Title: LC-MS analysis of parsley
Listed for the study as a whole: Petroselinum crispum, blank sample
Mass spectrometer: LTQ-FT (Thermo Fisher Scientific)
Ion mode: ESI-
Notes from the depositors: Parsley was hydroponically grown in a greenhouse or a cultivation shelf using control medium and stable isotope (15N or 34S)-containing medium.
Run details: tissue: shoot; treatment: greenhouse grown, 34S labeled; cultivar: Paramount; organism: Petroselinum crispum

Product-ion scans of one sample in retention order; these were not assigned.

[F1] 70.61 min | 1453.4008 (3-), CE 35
# Mass|INTENSITY
1296.2878|1.000
1433.7911|0.974
1429.7411|0.730
1439.5479|0.667
1423.7177|0.252
1944.9799|0.249
1429.0887|0.221
1310.9398|0.212
1424.9767|0.162
1830.0070|0.139
1286.0769|0.135
1290.2633|0.130
1966.5680|0.113
1432.9996|0.112

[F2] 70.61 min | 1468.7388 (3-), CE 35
# Mass|INTENSITY
1449.4087|1.000
1911.1677|0.622
1444.9105|0.509
1887.0121|0.479
1425.8621|0.475
1972.5853|0.444
1437.8004|0.404
1964.4957|0.370
1831.0995|0.319
1352.3138|0.282
1310.4377|0.270
1965.1996|0.262
951.6013|0.189
1451.1078|0.160

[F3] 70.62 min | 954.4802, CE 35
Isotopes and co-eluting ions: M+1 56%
# Mass|INTENSITY
867.3528|1.000
936.3375|0.816
849.3856|0.696
545.2740|0.292
910.3292|0.259
327.3195|0.201
823.4748|0.117
676.2620|0.084
310.2826|0.066
309.1025|0.065
893.2156|0.063
589.3154|0.053
740.3738|0.047
546.2896|0.042

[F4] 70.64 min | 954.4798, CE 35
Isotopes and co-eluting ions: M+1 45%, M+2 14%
# Mass|INTENSITY
867.4437|1.000
849.3509|0.756
936.5255|0.668
545.3793|0.373
935.8967|0.348
910.3404|0.327
327.3072|0.286
866.8366|0.173
823.3827|0.159
309.1538|0.121
893.2612|0.120
589.2404|0.110
676.3831|0.095
310.2433|0.064

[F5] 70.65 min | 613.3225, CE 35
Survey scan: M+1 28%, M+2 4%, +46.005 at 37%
# Mass|INTENSITY
595.3903|1.000
359.2994|0.045
569.2054|0.038
211.1888|0.033
447.3602|0.031

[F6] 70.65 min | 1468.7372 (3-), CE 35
# Mass|INTENSITY
1448.8981|1.000
1449.6168|0.769
1832.0419|0.687
1630.5233|0.677
1470.2638|0.646
1450.9200|0.628
1846.9781|0.559
1410.6954|0.490
1413.5634|0.470
1283.1107|0.421
1326.1134|0.396
1422.8136|0.391
949.6816|0.367
668.3613|0.352

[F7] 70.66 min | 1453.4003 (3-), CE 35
# Mass|INTENSITY
1434.3008|1.000
1296.6686|0.719
1430.1061|0.623
1440.3109|0.450
1945.6947|0.240
1424.2618|0.208
1311.2886|0.200
1352.2258|0.156
1430.7759|0.144
1425.4442|0.141
1830.9475|0.101
1286.9402|0.091
1967.6139|0.089
1439.6503|0.083

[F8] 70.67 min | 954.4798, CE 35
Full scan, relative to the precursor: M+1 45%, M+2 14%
# Mass|INTENSITY
937.2947|1.000
868.5396|0.773
850.4044|0.635
911.4611|0.292
327.1562|0.225
867.4944|0.189
545.2916|0.161
546.3652|0.159
309.1047|0.102
849.5982|0.099
824.2880|0.094
328.3627|0.093
677.0425|0.082
310.2921|0.076

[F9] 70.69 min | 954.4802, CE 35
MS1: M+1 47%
# Mass|INTENSITY
868.4679|1.000
937.4077|0.766
850.4824|0.635
867.3885|0.244
545.2042|0.230
327.2168|0.205
911.5598|0.190
936.6569|0.154
546.3066|0.133
849.4446|0.112
310.2661|0.109
894.4221|0.103
910.7753|0.078
309.1718|0.076

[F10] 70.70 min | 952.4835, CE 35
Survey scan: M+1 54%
# Mass|INTENSITY
865.5309|1.000
934.3685|0.903
847.5413|0.558
543.3466|0.242
325.2968|0.234
908.5696|0.173
307.1029|0.129
891.2046|0.107
308.1520|0.105
674.2997|0.101
846.9171|0.096
821.2821|0.087
907.9426|0.060
569.2655|0.046

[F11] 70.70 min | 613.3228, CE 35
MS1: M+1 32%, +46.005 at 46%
# Mass|INTENSITY
595.3598|1.000
359.3087|0.060
211.2011|0.049
569.3019|0.047
447.3123|0.037

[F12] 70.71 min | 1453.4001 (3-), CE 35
# Mass|INTENSITY
1434.3253|1.000
1430.2512|0.706
1296.7625|0.616
1440.1583|0.410
1311.3164|0.196
1424.3187|0.174
1425.6760|0.154
1945.9803|0.140
1351.9766|0.113
1944.9851|0.095
1420.0073|0.089
1286.6543|0.081
1296.0139|0.077
1830.9855|0.071

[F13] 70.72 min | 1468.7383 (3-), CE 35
# Mass|INTENSITY
1443.4493|1.000
1929.6819|0.502
1287.4181|0.406
1944.5446|0.398
1307.9399|0.337
1790.1410|0.287
1382.0004|0.274
1965.0455|0.224
1410.0045|0.218
1553.6783|0.193
1829.3073|0.188
1433.2094|0.180
1295.4583|0.106

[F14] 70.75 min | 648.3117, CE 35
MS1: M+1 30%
# Mass|INTENSITY
272.1924|1.000
375.2308|0.219
254.0596|0.164
273.1216|0.041
210.0069|0.037
308.1548|0.031

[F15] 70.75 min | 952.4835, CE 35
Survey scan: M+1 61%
# Mass|INTENSITY
934.4086|1.000
865.4444|0.886
847.4082|0.544
908.4625|0.230
543.4034|0.201
325.2339|0.199
821.2875|0.119
674.2496|0.083
891.3986|0.071
569.4067|0.061
587.4769|0.057
308.2581|0.040
289.9590|0.040
277.2386|0.038

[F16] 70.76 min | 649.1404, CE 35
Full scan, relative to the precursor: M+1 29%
# Mass|INTENSITY
272.0682|1.000
254.1096|0.185
375.2837|0.168
273.0833|0.114
308.1105|0.058
605.1748|0.042
210.0961|0.038
376.2684|0.033

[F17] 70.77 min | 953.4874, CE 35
# Mass|INTENSITY
935.4416|1.000
866.3945|0.608
848.4024|0.459
909.4688|0.214
865.5627|0.163
325.1519|0.134
326.1374|0.131
544.3857|0.126
675.2158|0.100
892.5484|0.087
543.2709|0.064
822.2456|0.061
525.8330|0.056
277.1616|0.055

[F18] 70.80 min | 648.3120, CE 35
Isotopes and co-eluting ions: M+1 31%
# Mass|INTENSITY
272.0854|1.000
375.2964|0.214
254.0538|0.185
308.1705|0.045
273.1848|0.032

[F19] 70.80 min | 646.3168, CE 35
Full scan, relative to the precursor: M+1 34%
# Mass|INTENSITY
272.1265|1.000
254.1715|0.231
373.3174|0.205
582.0169|0.047
306.1801|0.042
210.0918|0.035
517.1247|0.033

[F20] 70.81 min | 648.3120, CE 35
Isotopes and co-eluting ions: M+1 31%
# Mass|INTENSITY
272.1575|1.000
605.1873|0.876
273.1272|0.322
254.1057|0.206
375.2864|0.134
376.3508|0.102
255.1467|0.069
308.0452|0.065
630.8315|0.061
397.1151|0.045
210.1508|0.039
309.1807|0.031

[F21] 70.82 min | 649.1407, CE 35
# Mass|INTENSITY
272.0354|1.000
375.2284|0.198
254.0565|0.167
273.0671|0.070
209.9938|0.059
308.1332|0.038
376.2968|0.035

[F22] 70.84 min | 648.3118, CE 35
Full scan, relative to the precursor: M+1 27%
# Mass|INTENSITY
272.1498|1.000
605.2143|0.824
273.1179|0.359
254.0688|0.243
376.3784|0.192
375.3181|0.111
255.1325|0.047
396.9953|0.032
309.0686|0.032

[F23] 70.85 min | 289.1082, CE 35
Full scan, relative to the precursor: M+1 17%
# Mass|INTENSITY
245.0884|1.000
217.1578|0.775
201.1632|0.704
271.2305|0.682
227.1570|0.235
199.1750|0.113
189.1821|0.043

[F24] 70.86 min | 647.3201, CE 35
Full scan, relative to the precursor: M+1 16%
# Mass|INTENSITY
272.1143|1.000
273.1468|0.287
374.3363|0.251
587.2683|0.201
605.1889|0.174
373.2402|0.146
253.9848|0.145
255.2166|0.113
603.4219|0.056
563.1689|0.053
583.1053|0.042
601.2609|0.041
559.6569|0.038
629.2638|0.033

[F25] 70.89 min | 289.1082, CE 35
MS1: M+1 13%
# Mass|INTENSITY
245.1933|1.000
217.1446|0.657
271.2512|0.628
201.1967|0.617
227.1155|0.237
199.1096|0.089
189.2109|0.047

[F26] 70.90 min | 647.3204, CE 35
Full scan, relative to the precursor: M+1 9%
# Mass|INTENSITY
272.0595|1.000
273.1236|0.447
605.3313|0.239
374.2715|0.238
587.4653|0.230
306.3260|0.136
254.0975|0.130
600.6480|0.128
563.3618|0.100
373.3917|0.097
629.1869|0.090
255.1866|0.073
545.2859|0.071
603.5282|0.058

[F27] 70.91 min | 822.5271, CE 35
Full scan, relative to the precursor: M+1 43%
# Mass|INTENSITY
762.3235|1.000

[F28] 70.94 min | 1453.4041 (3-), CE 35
# Mass|INTENSITY
1433.3210|1.000
1295.7487|0.820
1429.2621|0.685
1438.9558|0.574
1423.3221|0.272
1310.5719|0.171
1943.5826|0.161
1350.7896|0.156
1944.3241|0.145
1428.4816|0.143
1829.0844|0.132
1424.6517|0.131
1427.2073|0.112
1285.7267|0.109

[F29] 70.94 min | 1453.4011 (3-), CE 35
# Mass|INTENSITY
1432.9421|1.000
1428.9249|0.781
1295.4430|0.705
1438.6820|0.578
1943.5665|0.298
1424.5568|0.284
1423.0627|0.273
1289.7024|0.208
1351.0889|0.158
1296.0444|0.153
1934.7673|0.152
1309.8894|0.137
1828.9015|0.136
1439.3671|0.127

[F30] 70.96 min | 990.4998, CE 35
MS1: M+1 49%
# Mass|INTENSITY
308.2218|1.000
903.4559|0.698
971.9515|0.571
928.0229|0.209
827.7888|0.202
928.6534|0.154
449.9629|0.140
853.8655|0.122
607.3723|0.113
944.6846|0.094
737.2278|0.092
860.9760|0.090
963.2703|0.073
617.4252|0.072

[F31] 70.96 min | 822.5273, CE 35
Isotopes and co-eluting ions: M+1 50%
# Mass|INTENSITY
762.4614|1.000

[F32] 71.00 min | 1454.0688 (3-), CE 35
# Mass|INTENSITY
1295.6128|1.000
1429.0779|0.941
1432.8447|0.828
1438.8506|0.651
1422.9756|0.357
1433.4865|0.307
1424.4801|0.301
1943.6361|0.255
1310.0208|0.222
1285.6752|0.221
1966.0580|0.206
1829.0802|0.129
1289.8264|0.128
1350.8544|0.115

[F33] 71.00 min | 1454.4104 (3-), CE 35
# Mass|INTENSITY
1429.1056|1.000
1439.1047|0.715
1433.5963|0.624
1295.5338|0.568
1432.7841|0.421
1310.4019|0.364
1296.1541|0.354
1943.8279|0.281
1424.4628|0.222
1423.3939|0.182
1289.6382|0.128
1350.8212|0.121
1362.8633|0.112
1944.6804|0.108

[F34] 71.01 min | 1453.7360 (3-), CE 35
# Mass|INTENSITY
1432.8254|1.000
1428.7678|0.915
1295.3491|0.737
1943.6307|0.326
1350.8894|0.241
1424.2271|0.213
1438.9635|0.196
1829.0018|0.182
1310.0615|0.172
1285.4548|0.154
1327.6825|0.154
1965.1666|0.126
1422.9598|0.125
1362.3346|0.112

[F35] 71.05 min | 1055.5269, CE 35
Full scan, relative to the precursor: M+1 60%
# Mass|INTENSITY
1037.4552|1.000
926.6786|0.373
541.2521|0.031

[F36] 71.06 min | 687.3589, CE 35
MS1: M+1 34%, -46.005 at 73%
# Mass|INTENSITY
642.8961|1.000
669.1975|0.812
589.2778|0.738
657.9282|0.683
641.3967|0.600
667.2978|0.531
438.2650|0.491
280.1827|0.399
255.1879|0.372
571.2017|0.347
643.5647|0.301
306.2181|0.271
627.5435|0.244
281.2438|0.243

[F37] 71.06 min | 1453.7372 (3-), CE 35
# Mass|INTENSITY
1295.4180|1.000
1428.8004|0.904
1432.7566|0.815
1438.8890|0.424
1289.6421|0.367
1310.0864|0.253
1285.3165|0.227
1422.9846|0.206
1424.4580|0.144
1943.8109|0.131
1356.5002|0.131
1299.8193|0.108
1362.6433|0.100
1920.4115|0.098

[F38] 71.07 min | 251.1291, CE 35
# Mass|INTENSITY
113.0017|1.000
111.9507|0.802
233.1353|0.470
193.0821|0.246
207.0418|0.135
137.1181|0.103
85.0314|0.089
98.8528|0.060
235.0472|0.049
150.8910|0.048
223.0340|0.047
155.0499|0.040
163.0192|0.036

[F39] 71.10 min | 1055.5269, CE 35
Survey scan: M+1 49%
# Mass|INTENSITY
1037.4390|1.000
926.4690|0.469
782.3080|0.052
709.4882|0.031

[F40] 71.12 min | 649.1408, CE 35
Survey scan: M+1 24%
# Mass|INTENSITY
606.1603|1.000
604.5141|0.286
272.2767|0.184
603.5060|0.125
375.4445|0.119
273.2533|0.091
488.4974|0.074
631.9413|0.072
594.3408|0.065
590.0960|0.052
209.9260|0.050
563.2331|0.040
556.7145|0.039
470.1716|0.037

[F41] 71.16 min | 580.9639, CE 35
# Mass|INTENSITY
537.2579|1.000
493.3459|0.607
331.1357|0.310
380.9479|0.271
319.0105|0.234
535.1075|0.220
269.1575|0.181
285.1481|0.173
561.9136|0.172
281.1158|0.159
519.1285|0.142
414.3128|0.138
169.0292|0.109
412.3681|0.099

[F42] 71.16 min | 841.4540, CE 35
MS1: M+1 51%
# Mass|INTENSITY
286.2302|1.000
504.2877|0.842
756.3690|0.603
522.2115|0.595
268.1373|0.521
609.2961|0.338
797.3055|0.321
825.1346|0.175
253.1089|0.170
799.4230|0.157
251.2183|0.143
681.3981|0.108
284.1287|0.106
775.3568|0.105

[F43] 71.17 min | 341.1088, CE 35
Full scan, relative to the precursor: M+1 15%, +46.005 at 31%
# Mass|INTENSITY
323.2833|1.000
179.0021|0.874
112.9133|0.166
296.8296|0.157
143.0027|0.147
118.9648|0.146
235.2244|0.103
305.3628|0.091
295.2681|0.089
280.9771|0.083
326.2460|0.082
253.1128|0.067
131.0582|0.064
160.8512|0.054

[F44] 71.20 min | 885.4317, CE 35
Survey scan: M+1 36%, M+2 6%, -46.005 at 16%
# Mass|INTENSITY
605.1054|1.000
767.2662|0.860
581.2121|0.517
856.9423|0.505
798.3516|0.412
835.5906|0.393
839.4863|0.325
825.5521|0.290
867.1373|0.260
516.7596|0.251
863.4858|0.234
849.6026|0.202
713.3609|0.202
611.0721|0.198

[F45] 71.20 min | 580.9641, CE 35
# Mass|INTENSITY
537.2877|1.000
493.4088|0.317
563.4085|0.208
544.1469|0.112
280.9305|0.093
318.9630|0.073
331.8271|0.064
381.1575|0.058
553.3324|0.048
331.1708|0.044
431.1082|0.044
518.4848|0.041
488.5720|0.035
548.3397|0.032

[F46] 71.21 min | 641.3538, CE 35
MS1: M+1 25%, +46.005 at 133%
# Mass|INTENSITY
623.4164|1.000
597.4086|0.052
595.1994|0.048
405.3904|0.045
545.2455|0.043
609.1147|0.040

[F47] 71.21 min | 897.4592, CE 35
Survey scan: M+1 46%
# Mass|INTENSITY
810.4412|1.000
534.3885|0.163
298.2238|0.136
766.4368|0.123
879.5264|0.120
809.8373|0.110
665.5099|0.109
853.2397|0.065
767.8613|0.059
777.3245|0.050
516.3528|0.047
811.4715|0.047
560.3550|0.042
776.5731|0.041

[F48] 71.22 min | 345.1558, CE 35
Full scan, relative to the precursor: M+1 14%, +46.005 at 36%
# Mass|INTENSITY
183.1503|1.000
327.1589|0.870
161.0136|0.654
301.2094|0.344
281.0583|0.215
299.2241|0.121
159.1199|0.103
112.9745|0.096
311.2585|0.092
211.0536|0.092
317.2061|0.087
309.2484|0.063
255.0596|0.063
285.3238|0.056

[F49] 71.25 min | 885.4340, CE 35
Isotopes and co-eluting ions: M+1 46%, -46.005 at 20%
# Mass|INTENSITY
798.8176|1.000
867.4935|0.977
605.4187|0.905
839.1214|0.877
822.6277|0.769
471.9904|0.583
820.8017|0.570
863.6603|0.550
849.6013|0.508
587.4414|0.498
553.4918|0.464
855.3259|0.436
865.6342|0.434
840.7532|0.385

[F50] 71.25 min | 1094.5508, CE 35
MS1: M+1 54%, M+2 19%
# Mass|INTENSITY
1007.4935|1.000
1076.5918|0.882
1075.9749|0.372
989.6625|0.371
1050.5302|0.327
963.5330|0.275
988.9600|0.249
1033.4813|0.118
707.5001|0.101
733.1816|0.088
751.4299|0.079
397.3537|0.062
563.3599|0.060
838.3629|0.050

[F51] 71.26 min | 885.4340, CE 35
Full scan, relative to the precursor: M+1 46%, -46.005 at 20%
# Mass|INTENSITY
840.2794|1.000
842.3723|0.524
867.7574|0.518
498.4518|0.484
599.3577|0.478
850.4337|0.321
723.2418|0.242
765.6680|0.206
570.8831|0.180
525.2844|0.172
848.8370|0.161
736.6083|0.159
555.8643|0.152
710.2190|0.110

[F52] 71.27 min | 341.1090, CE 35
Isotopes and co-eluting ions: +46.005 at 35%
# Mass|INTENSITY
179.0392|1.000
323.2336|0.725
297.1752|0.388
112.9541|0.266
295.1525|0.147
100.9834|0.125
161.0188|0.107
325.3799|0.100
280.9529|0.097
118.9921|0.090
130.9713|0.071
243.2312|0.062
182.8366|0.059
296.1380|0.054

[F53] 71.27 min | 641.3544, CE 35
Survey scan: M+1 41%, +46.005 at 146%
# Mass|INTENSITY
623.3605|1.000
597.3343|0.077
545.2877|0.060
211.1051|0.049
619.0375|0.043
503.1771|0.043
579.4457|0.038
387.4505|0.034
491.1099|0.032

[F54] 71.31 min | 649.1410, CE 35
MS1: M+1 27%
# Mass|INTENSITY
605.2105|1.000
631.2342|0.100
272.1339|0.062
307.9518|0.039

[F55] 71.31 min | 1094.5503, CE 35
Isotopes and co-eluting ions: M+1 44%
# Mass|INTENSITY
1076.5100|1.000
1007.5707|0.933
989.6233|0.548
1006.5959|0.237
988.8777|0.209
963.5724|0.190
1075.6172|0.175
1050.6119|0.171
1049.9563|0.138
707.2383|0.124
1033.6743|0.091
962.8679|0.091
327.3180|0.071
397.1307|0.065

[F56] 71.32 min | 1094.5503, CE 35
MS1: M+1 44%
# Mass|INTENSITY
1077.4269|1.000
1008.5369|0.877
990.4297|0.451
1051.4109|0.447
1007.8425|0.366
964.5436|0.231
1034.4810|0.223
708.2068|0.118
1076.3931|0.107
989.4818|0.105
963.7563|0.076
726.3831|0.067
1052.1326|0.057
822.4426|0.052

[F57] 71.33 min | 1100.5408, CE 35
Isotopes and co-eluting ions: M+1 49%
# Mass|INTENSITY
1082.3352|1.000
1045.3018|0.916
307.9911|0.825
835.4520|0.784
809.2466|0.670
972.0911|0.646
969.1174|0.607
1054.1937|0.545
1073.1121|0.463
728.5305|0.453
799.4941|0.434
885.9443|0.433
1038.3752|0.433
903.8075|0.404

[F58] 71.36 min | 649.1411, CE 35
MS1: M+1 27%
# Mass|INTENSITY
605.2189|1.000
272.1930|0.078
631.1864|0.071
640.3279|0.038

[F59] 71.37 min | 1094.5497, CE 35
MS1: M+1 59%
# Mass|INTENSITY
1008.5178|1.000
1077.3732|0.869
1051.4603|0.760
990.5643|0.385
964.3818|0.329
1007.7158|0.327
989.8009|0.200
707.2409|0.125
708.3160|0.112
1034.5500|0.111
1078.0653|0.093
838.3665|0.077
839.2949|0.057
726.1527|0.052

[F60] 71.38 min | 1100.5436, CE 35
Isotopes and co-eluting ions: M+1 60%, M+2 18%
# Mass|INTENSITY
1080.9131|1.000
1082.0415|0.800
904.2500|0.783
1009.8394|0.588
1051.9619|0.539
809.9348|0.530
551.2778|0.447
1011.5420|0.436
971.6635|0.385
306.2345|0.365
791.1525|0.357
820.4877|0.350
827.6327|0.331
1056.5612|0.290
